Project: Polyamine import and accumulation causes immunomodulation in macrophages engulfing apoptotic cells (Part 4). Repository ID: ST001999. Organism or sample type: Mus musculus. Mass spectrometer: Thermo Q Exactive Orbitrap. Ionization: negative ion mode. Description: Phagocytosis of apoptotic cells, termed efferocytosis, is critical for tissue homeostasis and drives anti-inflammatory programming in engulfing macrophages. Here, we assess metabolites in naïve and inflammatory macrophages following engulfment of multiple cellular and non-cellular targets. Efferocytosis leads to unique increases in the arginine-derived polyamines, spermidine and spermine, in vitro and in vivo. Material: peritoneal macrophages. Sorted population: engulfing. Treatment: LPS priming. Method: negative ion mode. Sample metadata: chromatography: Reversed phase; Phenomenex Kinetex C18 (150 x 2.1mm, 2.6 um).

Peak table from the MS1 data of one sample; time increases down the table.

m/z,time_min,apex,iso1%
157.014,3.62,7.0e4,-
177.041,3.62,6.9e4,-
186.041,3.62,6.6e4,-
165.041,3.62,6.2e4,-
121.022,3.62,5.9e4,-
223.073,3.62,5.1e4,-
136.998,3.62,4.7e4,-
158.054,3.62,4.6e4,-
173.057,3.62,4.6e4,-
189.041,3.62,4.5e4,-
185.057,3.62,4.3e4,-
264.100,3.62,4.1e4,-
240.100,3.62,3.8e4,-
172.025,3.62,3.5e4,-
213.052,3.62,3.0e4,-
174.030,3.62,2.9e4,-
139.025,3.62,2.8e4,-
250.084,3.62,2.8e4,-
165.004,3.62,2.7e4,-
154.040,3.62,2.0e4,-
256.095,3.62,1.9e4,-
149.022,3.62,1.8e4,-
158.058,3.62,1.8e4,-
194.046,3.62,1.7e4,-
199.081,3.62,1.4e4,-
282.110,3.62,1.4e4,-
162.030,3.63,6.7e4,-
116.923,3.63,6.4e4,-
91.012,3.63,3.5e4,-
183.041,3.63,2.2e4,-
168.999,3.63,2.1e4,-
156.030,3.64,6.4e4,-
116.931,3.64,5.3e4,-
270.110,3.64,2.0e4,-
154.027,3.64,1.6e4,-
109.058,3.64,1.5e4,-
189.052,3.64,1.5e4,-
212.068,3.64,2.2e4,-
102.001,3.64,2.0e4,-
163.025,3.65,9.8e4,-
94.011,3.65,4.8e4,-
81.008,3.65,2.8e4,-
208.062,3.65,2.1e4,-
179.020,3.65,1.9e4,-
97.027,3.65,1.8e4,-
89.013,3.66,1.4e5,-
103.016,3.66,7.9e4,-
171.030,3.66,5.4e4,-
144.030,3.66,3.6e4,-
89.994,3.66,1.7e4,-
140.001,3.66,1.4e4,-
119.047,3.66,1.0e5,-
142.040,3.66,8.1e4,-
93.019,3.66,6.5e4,-
144.043,3.66,5.8e4,-
128.011,3.66,5.6e4,-
132.030,3.66,5.0e4,-
183.030,3.66,3.9e4,-
158.010,3.66,3.6e4,-
120.031,3.66,3.2e4,-
178.072,3.66,2.8e4,-
133.027,3.66,2.7e4,-
166.015,3.66,2.7e4,-
82.003,3.66,1.7e4,-
110.011,3.66,1.5e4,-
148.038,3.66,1.4e4,-
188.057,3.67,9.7e4,-
210.078,3.67,6.2e4,-
169.014,3.67,3.9e4,-
168.030,3.67,3.4e4,-
122.011,3.67,2.9e4,-
212.057,3.67,2.8e4,-
125.017,3.67,2.3e4,-
159.049,3.67,2.2e4,-
195.067,3.67,2.2e4,-
190.036,3.67,2.1e4,-
173.009,3.67,2.1e4,-
73.028,3.67,1.6e4,-
124.998,3.67,8.8e4,-
149.009,3.67,5.0e4,-
105.032,3.67,2.9e4,-
156.019,3.67,2.5e4,-
178.025,3.67,2.0e4,-
70.011,3.67,2.0e4,-
122.023,3.67,2.0e4,-
119.007,3.68,3.7e4,-
167.020,3.68,2.9e4,-
172.069,3.68,2.8e4,-
104.011,3.68,2.7e4,-
148.033,3.68,2.1e4,-
153.040,3.68,1.7e4,-
193.036,3.68,1.6e4,-
201.052,3.68,1.5e4,-
99.990,3.69,1.1e5,-
116.933,3.69,9.5e4,-
83.995,3.69,6.3e4,-
151.025,3.69,5.1e4,-
109.014,3.69,3.6e4,-
125.993,3.69,3.3e4,-
133.003,3.69,3.2e4,-
172.050,3.69,2.5e4,-
100.022,3.69,2.5e4,-
201.041,3.69,2.3e4,-
210.042,3.69,1.4e4,-
148.061,3.69,1.3e5,-
135.019,3.69,1.2e5,-
98.011,3.69,8.2e4,-
148.014,3.69,8.1e4,-
169.051,3.69,7.6e4,-
182.046,3.69,7.5e4,-
94.040,3.69,7.1e4,-
175.025,3.69,5.8e4,-
160.014,3.69,5.6e4,-
145.998,3.69,5.5e4,-
130.027,3.69,5.5e4,-
140.009,3.69,4.8e4,-
228.099,3.69,4.2e4,-
140.024,3.69,3.7e4,-
151.014,3.69,3.6e4,-
166.025,3.69,3.5e4,-
149.034,3.69,3.5e4,-
204.052,3.69,2.6e4,-
199.062,3.69,2.4e4,-
180.030,3.69,1.9e4,-
116.001,3.69,1.4e4,-
146.046,3.70,1.3e5,-
205.072,3.70,9.5e4,-
134.054,3.70,6.4e4,-
226.084,3.70,5.4e4,-
239.104,3.70,4.6e4,-
162.041,3.70,4.6e4,-
216.052,3.70,2.9e4,-
160.025,3.70,2.7e4,-
251.104,3.70,2.4e4,-
129.019,3.70,2.4e4,-
125.009,3.70,2.2e4,-
125.927,3.70,2.2e4,-
224.068,3.70,1.8e4,-
231.099,3.70,1.6e4,-
114.029,3.70,1.6e4,-
174.049,3.70,1.5e4,-
154.024,3.70,2.9e4,-
137.009,3.70,2.9e4,-
197.046,3.70,2.1e4,-
291.111,3.70,2.1e4,-
199.081,3.70,1.8e4,-
200.020,3.70,1.3e4,-
156.007,3.70,1.2e4,-
144.043,3.71,4.8e4,-
241.084,3.71,3.6e4,-
92.013,3.71,2.9e4,-
140.938,3.71,2.0e4,-
305.126,3.71,1.9e4,-
132.032,3.71,1.6e4,-
159.041,3.71,1.4e4,-
218.104,3.72,1.8e4,-
197.057,3.72,4.4e4,-
109.050,3.72,1.8e4,-
214.109,3.72,1.5e4,-
106.044,3.73,7.2e4,-
176.057,3.73,6.2e4,-
106.046,3.73,3.9e4,-
182.949,3.73,2.7e4,-
217.072,3.73,1.8e4,-
257.115,3.73,1.6e4,-
84.019,3.73,5.5e4,-
215.104,3.73,2.9e4,-
139.061,3.73,2.5e4,-
230.068,3.73,2.3e4,-
232.083,3.73,2.0e4,-
80.024,3.74,1.5e5,-
175.061,3.74,1.5e5,9
191.056,3.74,1.2e5,-
164.045,3.74,1.0e5,-
99.924,3.74,9.5e4,-
179.056,3.74,5.2e4,-
204.088,3.74,4.5e4,-
153.867,3.74,3.8e4,-
191.093,3.74,3.4e4,-
228.088,3.74,3.1e4,-
376.296,3.74,2.0e4,-
141.922,3.74,1.9e4,-
182.056,3.74,1.7e4,-
144.055,3.75,1.7e5,-
134.071,3.75,1.7e5,-
96.055,3.75,1.5e5,-
177.077,3.75,1.4e5,-
146.071,3.75,1.4e5,-
161.082,3.75,1.3e5,-
165.077,3.75,1.1e5,-
162.066,3.75,1.1e5,-
98.034,3.75,9.1e4,-
200.093,3.75,8.9e4,-
140.045,3.75,8.7e4,-
189.077,3.75,8.7e4,-
165.018,3.75,7.5e4,-
160.934,3.75,7.5e4,-
212.093,3.75,6.7e4,-
185.082,3.75,5.9e4,-
156.055,3.75,5.7e4,-
158.071,3.75,4.9e4,-
519.390,3.75,4.4e4,-
112.050,3.75,4.2e4,-
164.082,3.75,4.1e4,-
193.072,3.75,3.5e4,-
201.077,3.75,3.2e4,-
96.044,3.75,2.9e4,-
180.077,3.75,2.5e4,-
155.045,3.75,2.2e4,-
168.077,3.75,2.1e4,-
131.060,3.75,1.9e4,-
155.864,3.75,1.8e4,-
190.061,3.75,1.8e4,-
107.037,3.75,1.4e5,-
67.029,3.75,1.2e5,-
79.029,3.75,9.7e4,-
788.544,3.75,8.4e4,54
81.044,3.75,8.4e4,-
174.886,3.75,8.2e4,-
830.591,3.75,7.9e4,47
92.926,3.75,6.5e4,-
130.956,3.75,5.7e4,-
94.924,3.75,5.0e4,-
540.330,3.75,3.8e4,-
256.846,3.75,3.5e4,-
794.546,3.75,3.4e4,-
176.883,3.75,3.2e4,-
533.405,3.75,2.7e4,-
69.016,3.75,1.8e4,-
818.591,3.76,1.8e5,48
100.932,3.76,1.7e5,-
134.046,3.76,9.5e4,-
104.952,3.76,8.3e4,-
844.607,3.76,7.6e4,67
205.936,3.76,5.1e4,-
792.575,3.76,3.3e4,-
154.941,3.76,2.6e4,-
187.097,3.76,1.8e5,-
182.954,3.76,1.8e5,-
116.971,3.76,1.6e5,-
239.969,3.76,1.4e5,-
146.907,3.76,1.2e5,-
139.896,3.76,1.1e5,-
159.938,3.76,1.1e5,-
155.962,3.76,9.9e4,-
138.859,3.76,9.4e4,-
144.040,3.76,8.7e4,-
174.933,3.76,7.8e4,-
122.071,3.76,7.3e4,-
343.994,3.76,6.5e4,-
241.968,3.76,6.1e4,-
110.999,3.76,5.4e4,-
554.346,3.76,4.9e4,-
156.943,3.76,3.9e4,-
249.842,3.77,1.6e5,-
201.025,3.77,1.4e5,-
156.990,3.77,1.4e5,-
235.973,3.77,1.3e5,-
91.938,3.77,1.1e5,-
149.993,3.77,9.8e4,-
173.955,3.77,8.3e4,-
187.009,3.77,8.3e4,-
124.904,3.77,6.1e4,-
148.905,3.77,5.5e4,-
142.974,3.77,5.2e4,-
192.958,3.77,4.7e4,-
153.991,3.77,4.3e4,-
133.929,3.77,4.0e4,-
119.923,3.78,1.6e5,-
72.992,3.78,1.5e5,-
201.892,3.78,1.2e5,-
242.176,3.78,5.4e4,-
120.921,3.78,3.5e4,-
210.930,3.78,3.0e4,-
142.978,3.78,2.5e4,-
120.037,3.78,2.5e4,-
176.948,3.78,1.6e5,-
206.959,3.78,1.3e5,-
277.874,3.78,1.2e5,-
115.932,3.78,1.2e5,-
174.953,3.78,1.1e5,-
180.939,3.78,1.1e5,-
123.968,3.78,8.1e4,-
103.002,3.78,6.7e4,-
208.957,3.78,6.4e4,-
98.954,3.78,6.1e4,-
196.884,3.78,5.3e4,-
124.965,3.78,5.3e4,-
356.847,3.78,5.2e4,-
164.862,3.78,4.8e4,-
318.884,3.78,4.7e4,-
117.930,3.78,4.0e4,-
346.055,3.78,3.5e4,-
382.550,3.78,3.2e4,-
164.888,3.79,1.3e5,-
149.904,3.79,1.3e5,-
156.996,3.79,7.2e4,-
161.888,3.79,6.9e4,-
151.902,3.79,6.6e4,-
240.907,3.79,6.5e4,-
354.851,3.79,6.2e4,-
166.890,3.79,5.9e4,-
163.889,3.79,5.7e4,-
156.000,3.79,3.7e4,-
239.911,3.79,3.0e4,-
316.889,3.79,2.7e4,-
334.797,3.79,1.6e4,-
238.911,3.79,1.5e5,-
292.899,3.79,9.7e4,-
237.871,3.79,9.2e4,-
290.903,3.79,7.2e4,-
234.871,3.79,6.4e4,-
201.903,3.79,6.1e4,-
206.905,3.79,4.4e4,-
340.795,3.79,3.6e4,-
171.076,3.79,2.9e4,-
144.976,3.79,2.6e4,-
337.796,3.79,2.1e4,-
88.986,3.80,1.1e5,-
204.903,3.80,1.0e5,-
238.870,3.80,8.0e4,-
198.904,3.80,5.2e4,-
239.871,3.80,4.6e4,-
242.872,3.80,4.3e4,-
338.795,3.80,2.6e4,-
237.915,3.80,2.2e4,-
274.352,3.80,2.1e4,-
240.870,3.81,1.2e5,-
236.915,3.81,1.1e5,-
174.991,3.81,7.4e4,-
236.870,3.81,5.6e4,-
132.981,3.81,5.1e4,-
354.319,3.81,2.4e4,-
339.796,3.81,1.7e4,-
136.897,3.82,2.3e4,-
328.923,3.82,2.2e4,-
90.970,3.82,2.1e4,-
131.060,3.82,1.2e4,-
178.944,3.83,1.3e5,-
146.046,3.83,2.0e4,-
338.848,3.83,1.5e4,-
134.887,3.83,4.1e4,-
66.016,3.84,6.4e4,-
154.927,3.84,2.3e4,-
275.054,3.84,1.9e4,-
199.169,3.84,1.9e4,-
110.071,3.84,7.5e4,-
178.972,3.84,3.8e4,-
127.025,3.84,3.3e4,-
185.082,3.84,3.1e4,-
194.945,3.84,2.2e4,-
201.088,3.84,2.1e4,-
190.061,3.84,2.0e4,-
204.088,3.84,2.0e4,-
99.005,3.85,1.7e5,-
111.030,3.85,3.9e4,-
190.072,3.85,3.7e4,-
123.030,3.85,3.7e4,-
188.093,3.85,3.2e4,-
202.072,3.85,3.1e4,-
174.077,3.85,2.9e4,-
174.066,3.85,2.5e4,-
152.885,3.85,2.4e4,-
159.030,3.85,2.4e4,-
143.914,3.85,2.4e4,-
191.093,3.85,2.2e4,-
225.089,3.85,2.1e4,-
149.082,3.85,1.9e4,-
176.082,3.85,1.9e4,-
176.057,3.85,1.7e4,-
327.863,3.85,1.4e4,-
66.008,3.86,1.2e5,-
150.888,3.86,7.4e4,-
84.019,3.86,5.0e4,-
68.024,3.86,2.9e4,-
151.025,3.86,2.4e4,-
188.057,3.86,2.2e4,-
212.093,3.86,2.2e4,-
234.369,3.86,1.8e4,-
155.020,3.86,1.8e4,-
154.941,3.86,1.8e4,-
178.914,3.86,1.7e4,-
125.045,3.86,1.7e4,-
100.984,3.86,1.1e5,-
94.003,3.86,1.0e5,-
112.014,3.86,7.8e4,-
93.019,3.86,6.9e4,-
130.991,3.86,4.5e4,-
124.014,3.86,3.2e4,-
161.099,3.86,3.1e4,-
218.898,3.86,3.0e4,-
200.093,3.86,2.9e4,-
136.025,3.86,2.9e4,-
213.089,3.86,2.5e4,-
109.014,3.86,2.5e4,-
177.040,3.86,2.3e4,-
93.000,3.86,2.0e4,-
199.073,3.86,1.6e4,-
118.003,3.86,1.4e4,-
112.980,3.86,1.3e4,-
